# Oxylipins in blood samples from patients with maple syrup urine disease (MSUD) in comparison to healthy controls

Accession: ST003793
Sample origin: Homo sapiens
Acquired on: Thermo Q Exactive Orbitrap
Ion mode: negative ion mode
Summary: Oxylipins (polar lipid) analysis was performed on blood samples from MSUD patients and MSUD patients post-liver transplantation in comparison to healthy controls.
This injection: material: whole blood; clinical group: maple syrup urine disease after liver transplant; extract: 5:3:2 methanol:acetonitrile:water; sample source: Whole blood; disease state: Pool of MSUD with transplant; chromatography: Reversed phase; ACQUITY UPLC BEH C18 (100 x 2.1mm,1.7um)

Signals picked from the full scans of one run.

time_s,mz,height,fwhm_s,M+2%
54,339.992,8.1e5,16,-
54,175.062,7.1e5,7,-
54,121.051,7.0e5,21,-
54,162.066,6.6e5,20,-
54,154.061,6.2e5,11,-
54,111.019,6.2e5,11,-
54,139.050,6.0e5,11,-
54,166.061,5.9e5,11,-
54,138.066,5.8e5,21,-
54,137.034,5.8e5,9,-
54,118.040,5.6e5,20,-
54,113.034,5.5e5,11,-
54,117.054,6.6e6,3,-
54,369.006,4.2e6,15,-
54,302.908,1.1e6,12,-
54,352.997,5.3e5,16,-
54,376.945,5.3e5,7,-
55,115.039,9.2e6,4,-
55,122.035,1.6e6,8,-
55,163.062,1.3e6,8,-
55,130.040,9.9e5,20,-
55,360.971,8.1e5,26,-
55,164.046,5.7e5,8,-
55,195.810,5.4e5,6,-
55,181.050,2.2e6,3,-
55,197.807,7.1e5,6,-
55,159.066,5.4e5,21,-
56,217.065,9.0e5,4,-
56,183.077,5.4e5,59,-
57,132.055,1.1e6,21,-
57,110.035,7.2e5,20,-
58,264.952,3.0e7,58,2
59,351.998,5.8e5,76,-
60,166.974,3.0e6,58,-
60,138.055,9.4e6,7,-
60,123.031,5.3e5,7,-
60,194.093,5.3e5,58,-
61,182.045,1.5e6,7,-
62,190.054,1.8e6,4,-
64,188.986,5.6e5,6,-
64,117.054,7.1e7,9,1
64,185.042,1.2e6,5,-
64,175.013,7.6e5,9,-
64,247.013,7.1e5,9,-
64,257.101,6.4e5,3,-
64,166.098,5.9e5,59,-
65,143.070,9.4e5,7,-
66,377.136,9.4e5,4,-
66,172.990,3.4e6,6,4
67,263.104,2.9e6,4,-
68,212.002,2.0e6,7,5
70,129.054,6.9e7,11,1
70,197.042,1.1e6,11,-
70,187.013,5.6e5,11,-
70,359.125,1.7e6,7,-
70,259.014,6.0e5,12,-
71,117.054,9.6e6,9,-
71,224.056,1.1e6,7,-
71,178.050,1.6e6,10,-
71,269.080,8.0e5,6,-
75,363.869,9.9e5,54,-
76,286.934,2.7e6,57,-
81,208.061,7.2e5,13,-
82,140.070,6.1e5,54,-
87,155.082,1.1e6,54,-
88,121.028,1.8e6,103,-
88,113.071,9.2e5,53,-
88,126.055,8.2e5,56,-
90,125.071,8.1e5,60,-
90,127.086,7.3e5,59,-
92,131.070,5.0e6,16,-
93,188.010,1.6e6,16,-
94,462.192,1.4e6,17,-
95,187.006,2.0e7,16,-
95,189.002,8.7e5,16,-
97,178.098,1.4e6,60,-
101,116.927,7.6e6,50,-
103,167.082,5.3e5,56,-
103,120.055,1.1e6,64,-
103,164.082,9.2e5,60,-
103,163.062,8.1e5,29,-
103,145.051,6.3e5,29,-
104,123.055,8.6e5,64,-
105,106.040,7.7e6,30,-
111,204.066,8.7e5,4,-
112,255.087,8.0e5,6,-
113,116.927,9.4e6,18,-
113,117.927,1.1e6,122,-
113,295.028,7.3e5,6,-
113,146.960,5.8e5,67,-
114,116.070,6.0e5,13,-
114,238.072,5.8e5,5,-
115,130.086,2.8e6,13,-
115,331.134,7.3e5,4,-
116,359.125,8.0e6,6,3
116,381.107,5.9e5,6,-
116,202.090,4.0e6,3,4
117,434.197,2.2e6,10,4
117,270.078,1.0e6,3,-
118,252.045,2.4e7,4,4
118,156.011,1.9e6,4,5
118,254.067,8.5e5,7,-
119,134.046,3.3e6,15,-
122,144.044,2.3e6,5,-
123,238.072,2.3e6,4,-
123,245.097,6.6e5,4,-
124,294.056,3.5e7,5,4
124,198.022,1.3e6,4,5
124,362.043,8.7e5,4,-
124,460.176,1.6e7,6,3
124,116.927,8.7e6,40,-
124,482.158,1.4e6,6,3
124,306.077,9.5e5,11,-
124,492.203,8.8e5,5,-
125,143.070,1.0e6,10,-
125,432.181,3.4e6,5,9
125,476.208,9.7e5,7,-
126,187.097,2.8e6,5,-
127,516.202,1.1e6,8,-
127,474.192,8.2e5,7,-
127,488.208,5.4e5,16,-
128,189.113,9.6e5,5,-
129,224.062,1.1e6,24,-
130,134.046,3.2e6,4,-
130,693.869,6.0e5,2,-
131,313.120,4.5e6,3,2
132,331.130,6.0e5,3,-
132,383.154,1.0e6,4,4
134,255.114,1.3e6,6,-
134,389.136,8.9e5,3,-
135,134.046,3.3e6,13,-
136,134.060,3.9e6,10,-
136,189.113,1.9e6,5,-
136,532.234,9.5e5,4,-
136,313.120,6.1e6,3,2
137,178.050,2.0e6,10,-
137,171.102,1.0e6,5,-
137,530.218,5.5e5,5,-
139,145.086,9.7e6,5,1
140,448.213,8.9e5,5,-
142,162.055,3.3e6,3,-
142,614.332,5.4e5,4,-
143,407.208,8.1e5,3,-
145,201.113,7.2e5,7,-
145,369.174,1.2e6,4,5
146,313.120,2.7e6,4,2
146,405.119,9.9e5,4,-
147,134.046,2.9e6,17,-
147,413.201,8.2e5,3,6
147,271.109,7.8e5,3,-
147,564.258,7.5e5,23,-
149,502.223,1.2e6,4,-
149,282.019,6.0e5,4,-
149,327.100,1.6e6,3,4
149,259.112,1.6e7,2,4
149,225.124,3.4e6,3,-
149,158.975,2.2e6,10,-
149,159.102,6.2e5,4,-
149,181.134,5.9e5,2,-
149,213.124,5.7e5,2,-
154,656.287,8.5e5,4,-
156,313.120,3.9e6,3,2
156,288.620,1.0e6,6,-
157,171.102,1.8e6,4,-
160,208.061,4.2e6,4,-
160,164.071,3.9e6,4,-
160,367.159,1.8e7,3,4
161,158.974,2.1e6,2,-
161,500.208,1.8e6,4,3
161,192.066,7.3e5,3,-
162,313.120,4.2e6,4,2
165,134.046,2.7e6,31,-
166,336.658,1.6e6,4,-
167,158.975,2.2e6,7,-
167,446.292,1.0e6,3,-
167,116.927,6.3e6,45,-
167,174.955,5.2e6,147,-
167,369.174,3.7e6,4,4
167,112.984,2.2e6,196,-
167,616.291,1.4e6,3,4
167,337.143,1.0e6,3,-
167,159.102,5.6e5,5,-
169,242.176,3.4e6,4,-
169,157.086,7.6e5,7,6
170,369.228,6.9e5,24,-
171,514.284,3.4e6,3,4
171,397.206,1.6e6,3,5
172,213.113,1.5e6,5,-
173,254.623,8.7e5,5,-
174,367.213,9.4e5,30,-
174,171.102,9.7e5,11,-
174,445.245,1.0e6,11,5
175,528.264,1.7e6,4,-
175,280.622,1.1e6,7,-
175,127.112,6.3e5,4,-
175,263.628,1.1e6,4,-
175,548.263,6.4e5,9,-
177,221.082,1.1e6,4,-
177,369.174,1.1e7,3,4
178,267.114,1.1e6,3,-
